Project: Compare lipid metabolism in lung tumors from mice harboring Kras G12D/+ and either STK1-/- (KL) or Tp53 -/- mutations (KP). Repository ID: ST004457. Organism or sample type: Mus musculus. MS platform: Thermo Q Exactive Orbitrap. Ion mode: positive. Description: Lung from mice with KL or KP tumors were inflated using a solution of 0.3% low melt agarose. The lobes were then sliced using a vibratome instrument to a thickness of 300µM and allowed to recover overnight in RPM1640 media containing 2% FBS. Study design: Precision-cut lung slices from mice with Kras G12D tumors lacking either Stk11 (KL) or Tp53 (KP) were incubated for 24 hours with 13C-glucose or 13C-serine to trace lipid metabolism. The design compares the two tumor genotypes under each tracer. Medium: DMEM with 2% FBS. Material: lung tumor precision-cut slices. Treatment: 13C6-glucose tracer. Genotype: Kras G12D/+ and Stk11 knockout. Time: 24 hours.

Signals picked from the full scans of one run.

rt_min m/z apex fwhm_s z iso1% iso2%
8.30 646.444 7.5e5 6 1 40 -
8.31 549.362 3.0e6 6 1 23 -
8.31 707.665 2.6e6 5 1 49 12
8.31 541.428 9.2e5 6 1 40 -
8.31 1069.716 7.7e5 4 1 60 30
8.31 537.414 7.0e5 6 - - -
8.31 540.424 6.6e5 6 - - -
8.31 543.434 6.2e5 5 1 18 -
8.32 729.647 5.4e6 5 1 45 13
8.32 1047.735 5.0e6 4 1 54 20
8.32 1050.744 1.5e6 4 1 50 26
8.32 539.421 9.4e5 6 - - -
8.32 536.411 6.3e5 5 - - -
8.33 562.326 1.7e6 6 1 29 7
8.33 538.417 7.3e5 6 - - -
8.34 878.539 1.8e6 14 1 47 16
8.34 602.381 1.6e6 5 1 32 6
8.35 686.439 4.9e6 5 1 36 6
8.35 733.606 1.1e6 5 1 44 9
8.35 689.448 8.3e5 5 1 36 -
8.36 715.583 1.6e6 4 1 48 11
8.39 598.489 7.0e5 6 - - -
8.41 504.306 2.7e6 6 1 27 6
8.41 847.553 9.5e5 15 1 27 38
8.41 700.455 2.9e6 5 1 37 10
8.41 963.641 2.5e6 4 1 55 18
8.41 611.499 2.1e6 5 1 39 8
8.41 633.481 8.8e5 5 1 33 -
8.41 985.624 7.2e5 5 1 51 18
8.42 680.450 2.9e6 5 1 40 9
8.43 523.325 1.8e6 6 1 28 -
8.44 686.359 6.5e5 5 1 37 -
8.45 669.332 5.8e6 5 1 35 8
8.45 691.314 6.5e5 5 1 43 7
8.46 686.554 7.3e5 4 1 41 15
8.49 550.387 2.0e6 6 1 30 10
8.51 563.552 6.6e6 4 1 40 7
8.53 721.487 7.3e5 6 1 41 -
8.53 716.531 7.1e5 6 1 40 10
8.54 778.524 7.3e5 8 - - -
8.57 543.419 1.5e6 6 1 30 6
8.60 678.471 9.4e5 17 1 41 -
8.62 852.540 2.8e6 10 1 50 -
8.66 674.440 6.8e5 6 1 46 -
8.69 712.455 1.9e6 7 1 40 6
8.73 529.178 7.3e5 5 1 19 -
8.74 804.539 3.1e6 9 1 45 -
8.74 826.522 1.3e6 9 1 47 -
8.74 850.521 9.9e5 6 1 50 -
8.75 688.455 8.5e5 6 1 35 8
8.75 807.548 8.4e5 9 1 39 -
8.76 527.478 9.2e5 5 1 29 7
8.77 830.554 3.1e6 9 1 53 -
8.77 565.400 1.2e6 6 1 32 7
8.78 870.548 2.9e6 17 1 50 -
8.78 726.470 1.4e6 5 1 40 10
8.78 809.678 6.1e5 4 1 39 -
8.79 508.376 4.4e6 6 1 27 -
8.79 796.512 1.4e6 8 1 42 -
8.79 788.544 1.4e6 19 1 40 -
8.79 860.528 6.2e5 51 - - -
8.80 538.387 1.9e6 5 1 29 6
8.80 844.534 1.4e6 21 1 50 -
8.80 542.412 7.5e5 5 - - -
8.81 886.544 7.8e5 25 - - -
8.82 508.412 3.0e6 5 1 29 -
8.82 628.194 1.1e6 5 1 49 28
8.82 510.392 6.6e6 6 1 29 5
8.82 862.544 1.4e6 44 1 49 -
8.82 848.562 6.9e5 11 - - -
8.83 646.408 6.9e5 5 1 35 -
8.84 672.460 1.1e6 5 1 38 8
8.85 872.563 6.9e5 16 - - -
8.86 846.549 5.1e6 10 1 50 -
8.86 849.559 1.0e6 9 1 42 -
8.88 820.533 6.7e5 9 1 46 -
8.89 828.538 6.0e6 18 1 47 -
8.89 501.371 1.4e6 6 1 33 6
8.89 868.533 8.9e5 23 - - -
8.90 610.386 7.4e5 7 1 33 -
8.93 786.527 6.4e5 22 1 48 -
8.93 654.331 6.2e5 5 1 38 8
8.96 642.411 7.9e5 5 1 34 -
8.97 629.509 6.0e6 6 1 37 9
8.98 595.503 1.6e6 5 1 38 9
8.98 587.475 1.4e6 5 1 36 -
8.98 611.498 1.3e6 6 1 62 -
9.06 713.640 8.8e5 4 1 46 11
9.14 831.556 1.0e6 16 - - -
9.15 655.585 7.0e6 4 1 44 10
9.18 790.558 5.1e6 17 - - -
9.18 573.487 1.2e6 8 1 41 9
9.19 796.532 1.4e6 7 1 44 -
9.19 801.487 7.5e5 6 1 41 -
9.19 724.606 6.4e5 4 1 46 -
9.22 761.496 1.8e6 6 1 38 12
9.22 813.546 6.7e5 27 - - -
9.23 714.469 8.3e5 5 1 47 -
9.23 812.507 6.5e5 44 1 55 -
9.23 770.497 1.2e6 24 - - -
9.26 552.401 2.9e6 5 1 30 15
9.28 601.491 1.2e6 5 1 42 13
9.29 635.496 1.4e6 5 1 37 9
9.29 788.507 8.6e5 24 - - -
9.30 595.504 8.4e5 8 1 40 -
9.30 752.486 1.7e6 6 1 50 10
9.31 809.563 2.3e6 8 1 37 13
9.35 822.548 1.0e6 10 1 47 10
9.36 766.502 7.4e5 5 1 42 -
9.40 578.418 8.5e5 6 1 36 13
9.43 762.528 2.6e6 8 1 43 10
9.44 695.630 1.6e6 6 1 48 12
9.44 765.538 7.0e5 7 1 40 -
9.47 816.575 1.2e6 20 - - -
9.49 832.570 3.1e6 10 1 49 12
9.49 835.580 7.9e5 9 1 38 16
9.51 635.497 1.2e6 6 1 37 10
9.52 595.505 2.6e6 5 1 37 7
9.53 854.554 1.9e6 21 - - -
9.54 508.436 1.2e6 6 1 35 18
9.55 702.213 1.0e6 5 1 60 41
9.56 855.558 8.9e5 30 - - -
9.57 772.549 1.2e6 13 - - -
9.60 562.164 7.8e5 5 1 21 -
9.61 830.554 3.0e6 19 1 46 -
9.61 810.526 2.4e6 10 1 47 -
9.62 791.553 3.4e6 8 1 39 -
9.64 760.512 1.2e6 6 1 42 -
9.64 742.502 6.4e5 6 1 47 -
9.65 744.518 1.4e6 12 1 46 -
9.68 770.533 2.4e6 10 1 46 -
9.69 823.658 2.4e6 4 1 63 19
9.69 604.434 8.7e5 5 1 34 12
9.70 856.570 1.4e6 21 1 46 -
9.71 870.549 2.8e6 10 1 50 -
9.71 622.444 6.7e5 5 1 37 9
9.71 846.549 4.1e6 8 1 48 13
9.71 849.558 7.8e5 8 1 47 13
9.75 671.645 2.5e6 4 1 45 11
9.77 538.423 8.9e5 6 1 30 -
9.78 763.598 9.9e5 5 1 49 90
9.78 775.638 9.4e5 5 1 46 85
9.78 786.527 8.7e5 21 1 40 -
9.78 761.592 8.7e5 5 1 54 -
9.78 751.558 8.0e5 6 1 42 10
9.78 773.632 7.9e5 5 1 55 -
9.78 837.546 7.1e5 20 - - -
9.81 748.549 2.4e6 9 1 42 9
9.81 817.569 1.4e6 10 1 41 11
9.81 836.542 1.4e6 21 - - -
9.81 827.708 6.1e5 4 1 50 15
9.82 814.559 6.5e6 13 1 50 -
9.82 826.616 9.5e5 4 1 50 15
9.82 798.564 7.9e5 13 1 49 -
9.83 803.543 3.0e6 4 1 53 13
9.83 798.586 1.1e6 4 1 48 9
9.85 606.476 4.1e6 5 1 37 6
9.86 764.543 4.9e6 12 1 42 11
9.92 818.590 1.0e6 18 - - -
9.93 580.434 7.7e5 5 1 32 15
9.96 746.533 6.0e6 7 1 43 -
9.97 794.533 1.3e6 6 1 43 -
9.97 597.520 9.1e5 5 1 33 8
9.98 772.512 7.3e5 23 1 42 -
10.01 576.465 1.0e6 8 1 30 -
10.03 606.449 6.4e5 6 1 41 11
10.04 834.585 1.5e6 8 1 45 19
10.05 827.708 2.5e6 4 1 54 15
10.05 849.689 6.9e5 4 1 54 16
10.06 780.517 7.1e5 16 1 43 -
10.06 749.542 6.3e5 7 - - -
10.07 620.491 1.3e6 5 1 33 7
10.08 858.527 7.0e5 6 1 57 -
10.09 823.490 7.2e5 5 1 55 17
10.09 711.646 6.4e5 4 1 49 -
10.10 774.563 6.4e6 13 1 45 -
10.10 759.929 6.5e5 6 2 84 -
10.11 510.451 2.6e6 7 1 32 18
10.12 657.234 2.3e6 5 1 29 7
10.12 756.553 1.5e6 9 1 50 -
10.12 862.624 1.3e6 6 1 51 17
10.12 805.608 9.1e5 6 1 52 82
10.12 778.577 7.8e5 11 - - -
10.12 803.602 7.2e5 6 1 67 -
10.13 815.551 1.2e6 5 1 35 -
10.13 583.443 7.4e5 5 - - -
10.14 580.433 7.2e6 6 1 33 14
10.14 812.541 6.4e6 7 1 49 6
10.14 521.456 4.5e6 6 1 33 8
10.14 524.466 1.4e6 6 1 30 9
10.14 710.496 1.2e6 7 1 43 11
10.14 693.469 9.1e5 6 1 37 -
10.14 715.451 8.5e5 6 1 44 -
10.17 694.501 2.0e6 5 1 37 14
10.17 697.511 1.3e6 5 1 40 19
10.18 776.232 9.2e5 5 1 62 51
10.18 645.626 7.7e5 4 1 48 -
10.18 730.501 7.2e5 13 1 56 -
10.19 777.574 1.8e6 11 - - -
10.20 823.566 2.3e6 6 1 21 28
